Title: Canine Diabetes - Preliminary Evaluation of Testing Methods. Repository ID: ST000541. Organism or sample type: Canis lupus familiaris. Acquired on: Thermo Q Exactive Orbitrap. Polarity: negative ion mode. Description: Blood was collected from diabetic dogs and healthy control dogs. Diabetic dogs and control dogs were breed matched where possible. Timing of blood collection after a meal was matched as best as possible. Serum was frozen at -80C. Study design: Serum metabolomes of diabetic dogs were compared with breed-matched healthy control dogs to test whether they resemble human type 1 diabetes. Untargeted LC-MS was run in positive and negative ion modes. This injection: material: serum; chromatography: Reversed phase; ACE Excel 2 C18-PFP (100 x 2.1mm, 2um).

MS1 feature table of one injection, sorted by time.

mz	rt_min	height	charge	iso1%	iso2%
138.965	0.84	6.3e4	-	-	-
100.040	0.84	5.9e4	-	-	-
104.035	0.84	5.5e4	-	-	-
232.082	0.84	5.1e4	-	-	-
260.046	0.84	4.8e4	-	-	-
127.999	0.84	4.7e4	-	-	-
189.999	0.84	4.6e4	-	-	-
164.927	0.86	3.4e5	-	-	-
114.056	0.86	3.0e5	-	-	-
211.028	0.86	2.5e5	-	-	-
158.046	0.86	2.0e5	-	-	-
239.041	0.86	1.5e5	-	-	-
166.925	0.86	1.4e5	-	-	-
130.015	0.86	1.3e5	-	-	-
239.077	0.86	1.2e5	-	-	-
89.075	0.86	8.8e4	-	-	-
171.042	0.86	8.7e4	-	-	-
236.971	0.86	8.4e4	-	-	-
207.005	0.86	8.0e4	-	-	-
156.916	0.86	7.8e4	-	-	-
252.907	0.86	7.2e4	-	-	-
263.981	0.86	6.9e4	-	-	-
88.899	0.86	6.9e4	-	-	-
123.902	0.86	6.2e4	-	-	-
259.986	0.86	5.7e4	-	-	-
92.025	0.86	4.8e4	-	-	-
110.025	0.86	4.8e4	-	-	-
239.929	0.86	4.7e4	-	-	-
171.077	0.86	4.6e4	-	-	-
230.899	0.86	4.0e4	-	-	-
198.889	0.86	4.0e4	-	-	-
160.025	0.86	3.8e4	-	-	-
125.024	0.86	3.7e4	-	-	-
323.073	0.87	4.5e5	-	-	-
233.078	0.87	3.4e5	-	-	-
377.085	0.87	3.0e5	-	-	-
182.013	0.87	3.0e5	-	-	-
127.015	0.87	1.9e5	-	-	-
178.884	0.87	1.8e5	-	-	-
255.035	0.87	1.5e5	-	-	-
127.051	0.87	1.4e5	-	-	-
245.006	0.87	1.3e5	-	-	-
159.077	0.87	1.1e5	-	-	-
233.025	0.87	1.1e5	-	-	-
83.013	0.87	9.7e4	-	-	-
115.015	0.87	9.4e4	-	-	-
208.917	0.87	8.5e4	-	-	-
143.046	0.87	8.2e4	-	-	-
132.967	0.87	8.1e4	-	-	-
379.083	0.87	7.8e4	-	-	-
204.099	0.87	7.5e4	-	-	-
142.996	0.87	7.5e4	-	-	-
340.938	0.87	7.3e4	-	-	-
204.980	0.87	6.8e4	-	-	-
285.013	0.87	6.7e4	-	-	-
247.027	0.87	6.6e4	-	-	-
136.932	0.87	6.5e4	-	-	-
231.955	0.87	6.3e4	-	-	-
279.083	0.87	5.9e4	-	-	-
280.997	0.87	5.0e4	-	-	-
347.075	0.87	4.8e4	-	-	-
208.947	0.87	4.7e4	-	-	-
210.914	0.87	4.5e4	-	-	-
267.071	0.87	4.5e4	-	-	-
261.023	0.87	4.5e4	-	-	-
401.094	0.87	4.3e4	-	-	-
194.997	0.87	4.3e4	-	-	-
260.921	0.87	4.1e4	-	-	-
202.072	0.87	4.0e4	-	-	-
224.804	0.87	3.8e4	-	-	-
103.040	0.87	3.7e4	-	-	-
431.104	0.88	3.0e5	1	14	-
387.114	0.88	2.5e5	-	-	-
287.052	0.88	2.2e5	1	20	-
146.010	0.88	1.5e5	-	-	-
424.920	0.88	1.1e5	-	-	-
133.992	0.88	9.1e4	-	-	-
311.007	0.88	8.4e4	-	-	-
341.109	0.88	6.5e4	-	-	-
126.944	0.88	6.1e4	-	-	-
125.036	0.88	5.6e4	-	-	-
337.097	0.88	5.6e4	-	-	-
351.110	0.88	5.3e4	-	-	-
374.095	0.88	5.0e4	-	-	-
160.062	0.90	3.9e5	-	-	-
291.033	0.90	1.7e5	-	-	-
276.066	0.90	1.7e5	-	-	-
367.107	0.90	1.5e5	-	-	-
237.015	0.90	1.2e5	-	-	-
134.028	0.90	1.2e5	-	-	-
247.043	0.90	8.4e4	-	-	-
186.088	0.90	8.2e4	-	-	-
173.002	0.90	7.9e4	-	-	-
284.100	0.90	7.5e4	-	-	-
312.060	0.90	7.0e4	-	-	-
276.084	0.90	5.8e4	-	-	-
268.953	0.90	4.5e4	-	-	-
177.004	0.90	4.1e4	-	-	-
197.808	0.91	3.6e5	-	-	-
195.811	0.91	3.1e5	-	-	-
